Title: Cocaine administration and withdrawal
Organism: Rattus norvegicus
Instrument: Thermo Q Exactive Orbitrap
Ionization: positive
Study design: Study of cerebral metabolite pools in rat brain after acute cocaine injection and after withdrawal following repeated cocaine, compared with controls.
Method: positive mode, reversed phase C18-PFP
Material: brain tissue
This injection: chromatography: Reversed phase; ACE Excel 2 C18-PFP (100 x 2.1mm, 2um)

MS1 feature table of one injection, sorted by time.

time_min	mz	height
5.36	662.2	3.9e4
5.36	305.1	7.1e4
5.36	309.2	6.2e4
5.36	282.9	5.0e4
5.36	287.1	4.3e4
5.36	303.3	4.1e4
5.36	357.2	3.8e4
5.36	317.2	3.7e4
5.36	489.5	3.2e4
5.37	312.2	6.1e4
5.37	400.3	4.2e4
5.37	488.3	4.0e4
5.37	356.3	3.4e4
5.38	444.3	6.2e4
5.38	638.2	4.9e4
5.38	405.5	4.1e4
5.38	500.2	1.1e5
5.38	564.2	1.0e5
5.38	522.2	7.4e4
5.38	626.6	4.2e4
5.38	607.9	4.2e4
5.38	567.4	3.8e4
5.39	236.3	1.2e5
5.39	497.2	1.1e5
5.39	244.2	1.0e5
5.39	535.3	8.6e4
5.39	245.3	7.6e4
5.39	498.3	7.4e4
5.39	501.3	7.2e4
5.39	548.0	6.9e4
5.39	532.4	6.4e4
5.39	549.1	6.2e4
5.39	237.1	6.1e4
5.39	464.2	6.1e4
5.39	228.4	5.2e4
5.39	471.4	5.2e4
5.39	517.6	3.9e4
5.39	242.9	3.8e4
5.39	909.0	3.3e4
5.39	472.3	3.3e4
5.39	540.4	3.3e4
5.40	518.3	7.1e4
5.40	491.4	5.5e4
5.40	254.3	5.4e4
5.40	342.2	4.3e4
5.40	541.3	3.9e4
5.40	658.4	3.7e4
5.40	907.9	3.4e4
5.40	476.2	7.4e4
5.40	614.3	5.3e4
5.40	536.1	5.1e4
5.40	519.4	4.8e4
5.40	537.5	4.4e4
5.40	521.2	3.3e4
5.41	790.3	3.8e4
5.42	368.2	1.3e5
5.42	373.3	6.3e4
5.42	274.5	4.2e4
5.43	516.4	5.0e4
5.43	302.1	5.0e4
5.43	568.5	4.3e4
5.43	317.5	5.3e4
5.43	524.5	5.2e4
5.43	316.2	5.0e4
5.43	474.3	4.5e4
5.43	319.1	4.2e4
5.43	630.4	3.7e4
5.43	300.9	3.6e4
5.43	380.2	3.4e4
5.44	714.3	1.4e5
5.44	318.2	1.1e5
5.44	640.4	9.9e4
5.44	719.6	6.0e4
5.44	596.5	4.0e4
5.44	766.4	3.6e4
5.44	323.3	3.4e4
5.45	678.5	4.5e4
5.45	637.4	3.7e4
5.45	638.6	3.5e4
5.45	680.4	3.3e4
5.45	544.4	1.5e5
5.45	634.4	8.9e4
5.45	722.4	5.3e4
5.46	502.3	1.2e5
5.46	590.4	9.0e4
5.46	415.3	4.9e4
5.46	639.4	4.1e4
5.46	538.5	3.3e4
5.47	458.3	1.1e5
5.47	546.3	8.8e4
5.47	414.3	7.2e4
5.47	419.4	6.5e4
5.47	463.4	6.2e4
5.47	551.5	5.8e4
5.47	501.5	4.5e4
5.47	515.4	3.4e4
5.47	554.3	3.3e4
5.47	500.4	8.1e4
5.47	393.5	7.2e4
5.47	542.4	7.0e4
5.47	377.3	5.5e4
5.47	536.3	5.0e4
5.47	689.4	4.8e4
5.47	773.5	3.9e4
5.48	613.5	3.4e4
5.49	605.5	1.2e5
5.49	280.3	1.1e5
5.49	264.4	9.8e4
5.49	566.2	9.4e4
5.49	281.3	8.3e4
5.49	282.4	7.2e4
5.49	569.2	6.9e4
5.49	543.5	5.7e4
5.49	273.2	5.6e4
5.49	578.3	4.3e4
5.49	573.4	3.7e4
5.49	285.2	3.5e4
5.49	272.3	8.5e4
5.49	469.5	6.1e4
5.49	570.4	4.3e4
5.49	531.8	4.1e4
5.49	593.8	3.9e4
5.49	550.4	3.5e4
5.50	353.2	7.3e4
5.50	607.3	6.2e4
5.50	642.5	6.0e4
5.51	328.1	3.4e4
5.51	294.2	4.2e4
5.51	311.3	3.9e4
5.51	268.3	3.8e4
5.53	661.3	1.0e5
5.54	351.3	1.3e5
5.54	332.1	1.0e5
5.54	679.8	7.9e4
5.54	329.3	5.3e4
5.54	160.4	3.3e4
5.54	420.1	8.4e4
5.54	425.3	7.1e4
5.54	518.3	6.8e4
5.54	664.4	5.9e4
5.55	663.4	7.1e4
5.55	315.1	5.8e4
5.55	380.3	4.8e4
5.55	331.3	4.2e4
5.55	297.3	4.1e4
5.55	454.3	3.9e4
5.55	283.2	3.7e4
5.56	681.2	6.0e4
5.56	330.2	6.0e4
5.56	292.1	5.2e4
5.56	379.4	1.1e5
5.56	680.4	7.3e4
5.56	314.3	5.3e4
5.56	442.2	4.6e4
5.56	777.0	3.9e4
5.56	779.9	3.6e4
5.56	614.5	3.4e4
5.57	778.5	4.7e4
5.57	692.0	3.3e4
5.58	959.2	1.5e5
5.58	325.3	1.3e5
5.58	636.2	9.8e4
5.58	303.3	6.9e4
5.58	637.3	6.5e4
5.58	524.5	6.1e4
5.58	981.1	3.8e4
5.58	576.6	1.5e5
5.58	641.3	8.2e4
5.58	308.5	8.0e4
5.58	355.2	6.9e4
5.58	317.3	5.0e4
5.58	357.4	4.9e4
5.58	981.6	4.1e4
5.58	639.2	3.8e4
5.58	679.4	3.8e4
5.59	371.5	8.8e4
5.59	730.4	6.6e4
5.60	422.2	1.5e5
5.60	483.2	3.8e4
5.60	428.2	3.6e4
5.60	405.4	3.3e4
5.60	427.3	9.3e4
5.60	333.2	4.8e4
5.60	335.3	4.8e4
5.61	301.3	1.1e5
5.61	279.2	6.6e4
5.61	474.8	3.7e4
5.61	904.7	3.2e4
5.62	360.1	5.2e4
5.62	271.3	4.4e4
5.63	461.4	8.2e4
5.64	256.7	1.4e5
5.64	398.2	1.3e5
5.64	282.5	8.9e4
5.64	439.4	3.9e4
5.64	129.2	3.7e4
5.64	521.6	3.5e4
5.64	496.1	3.3e4
5.65	403.4	7.5e4
5.65	283.3	3.3e4
5.65	346.2	1.3e5
5.65	641.7	7.1e4
5.65	345.0	5.2e4
5.65	593.4	4.4e4
5.65	329.4	4.1e4
5.65	562.4	3.9e4
5.66	718.3	1.4e5
5.66	351.3	1.4e5
5.66	563.2	1.3e5
5.66	343.0	1.3e5
5.66	167.1	1.3e5
5.66	782.6	9.1e4
5.66	754.6	8.3e4
5.66	352.4	7.2e4
5.66	547.5	6.4e4
5.66	565.3	6.4e4
5.66	591.4	6.1e4
5.66	455.5	6.1e4
5.66	760.5	5.8e4
5.66	464.5	5.5e4
5.66	638.5	5.4e4
5.66	573.4	5.3e4
5.66	907.8	5.1e4
5.66	449.7	5.1e4
5.66	732.5	5.0e4
5.66	567.4	4.8e4
5.66	761.4	4.8e4
5.66	553.2	4.7e4
5.66	363.3	4.6e4
5.66	881.8	4.1e4
5.66	571.3	4.0e4
5.66	640.3	3.8e4
5.66	299.3	3.7e4
5.66	659.5	3.4e4
5.66	552.4	3.3e4
5.66	893.9	3.3e4
5.67	344.3	8.0e4
5.67	690.2	6.9e4
5.67	713.3	5.8e4
5.67	342.2	5.6e4
5.67	710.3	5.2e4
5.67	709.4	4.6e4
5.67	369.3	4.4e4
5.67	325.2	4.3e4
5.67	694.5	4.0e4
5.67	656.2	4.0e4
5.67	336.4	3.9e4
5.67	736.4	3.8e4
5.67	459.3	3.5e4
5.67	598.2	3.5e4
5.67	751.3	3.3e4
5.67	648.6	7.0e4
5.67	687.4	3.4e4
5.68	305.3	1.3e5
5.68	347.4	8.0e4
5.68	682.6	7.0e4
5.68	765.3	3.6e4
5.69	96.9	9.5e4
5.69	359.3	5.0e4
5.69	361.3	4.9e4
5.69	684.0	4.0e4
5.69	647.2	3.8e4
5.69	288.1	3.4e4
5.69	653.9	3.3e4
5.69	356.3	3.3e4
5.69	708.6	5.8e4
5.69	413.2	4.3e4
5.71	733.6	7.4e4
5.71	476.3	4.2e4
5.71	491.4	3.8e4
5.71	691.3	3.7e4
5.72	337.3	8.3e4
5.72	339.3	6.4e4
5.72	616.3	5.2e4
5.72	613.6	4.9e4
5.72	623.1	4.6e4
5.72	367.4	4.1e4
5.72	303.3	3.7e4
5.72	717.6	3.7e4
5.72	699.4	3.6e4
5.72	642.6	3.5e4
5.72	200.3	3.4e4
5.72	692.3	3.2e4
5.72	878.6	4.5e4
5.72	281.2	4.5e4
5.72	605.4	3.7e4
5.72	490.6	3.3e4
5.73	353.3	1.4e5
5.73	331.3	8.5e4
5.73	879.5	5.8e4
5.73	366.4	4.6e4
5.73	614.5	4.4e4
5.73	389.2	4.1e4
5.73	505.2	3.3e4
5.74	298.2	6.0e4
5.74	548.1	5.6e4
5.74	878.9	5.3e4
5.74	537.5	4.6e4
5.76	721.3	1.1e5
5.76	538.2	8.4e4
5.76	361.2	7.2e4
5.76	372.3	5.0e4
5.76	720.6	4.1e4
5.76	362.1	3.3e4
5.77	369.9	9.6e4
5.77	737.8	7.4e4
5.77	381.4	5.1e4
5.77	440.1	4.0e4
5.77	390.1	3.5e4
5.79	324.2	9.3e4
5.79	329.3	7.1e4
5.79	566.3	4.8e4
5.79	307.3	4.0e4
5.79	308.2	4.0e4
5.79	300.2	1.3e5
5.79	315.2	6.8e4
5.80	160.4	4.7e4
5.80	314.6	4.4e4
5.81	797.7	7.0e4
5.81	256.9	6.8e4
5.81	809.3	5.5e4
5.81	288.8	3.7e4
5.82	332.1	7.2e4
5.82	808.7	4.2e4
5.82	268.7	4.1e4
5.82	165.0	5.5e4
5.82	283.0	5.3e4
5.84	744.4	5.6e4
5.84	582.2	3.9e4
5.85	633.5	8.7e4
5.85	598.2	6.8e4
5.85	599.6	6.2e4
5.85	374.3	5.9e4
5.85	638.5	5.3e4
5.85	663.4	4.5e4
5.85	643.3	3.3e4
5.85	579.4	3.3e4
5.85	869.6	3.2e4
5.85	807.2	3.2e4
5.85	598.9	5.8e4
5.85	613.4	5.7e4
5.85	405.5	5.1e4
5.85	466.4	4.8e4
5.85	284.4	4.8e4
5.85	408.3	3.9e4
5.85	671.5	3.7e4
5.85	676.4	3.5e4
5.85	675.5	3.5e4
5.85	385.0	3.3e4
5.85	383.2	3.2e4
5.86	416.8	1.2e5
5.86	96.9	1.2e5
5.86	815.7	1.1e5
5.87	614.2	1.1e5
5.87	282.4	5.2e4
5.87	593.5	5.2e4
5.87	758.5	4.8e4
5.87	908.6	3.9e4
5.88	780.5	8.8e4
5.88	603.4	8.2e4
5.88	615.3	7.6e4
5.88	613.6	7.5e4
5.88	492.4	7.4e4
5.88	629.3	6.7e4
5.88	602.3	6.1e4
5.88	626.6	5.9e4
5.88	623.2	4.9e4
5.88	370.3	4.9e4
5.88	631.4	4.9e4
5.88	933.7	4.8e4
5.88	628.3	4.8e4
5.88	373.1	4.5e4
5.88	191.2	4.2e4
5.88	617.6	4.2e4
5.88	367.3	3.7e4
5.88	743.0	3.7e4
5.88	210.2	3.7e4
5.88	589.4	3.5e4
5.88	757.9	3.4e4
5.88	912.5	3.3e4
5.88	768.5	3.2e4
5.88	327.3	3.2e4
5.89	371.1	1.3e5
5.89	619.5	1.2e5
5.89	627.3	6.5e4
5.89	387.4	6.0e4
5.89	908.2	5.3e4
5.89	953.7	5.3e4
5.89	618.5	4.8e4
5.89	283.3	4.6e4
5.89	591.3	4.6e4
5.89	368.4	4.4e4
5.89	641.9	4.0e4
5.89	736.6	3.9e4
5.89	637.6	3.6e4
5.89	881.9	3.5e4
5.89	723.6	3.5e4
5.90	906.7	5.0e4
5.90	973.5	3.2e4
5.90	610.3	1.3e5
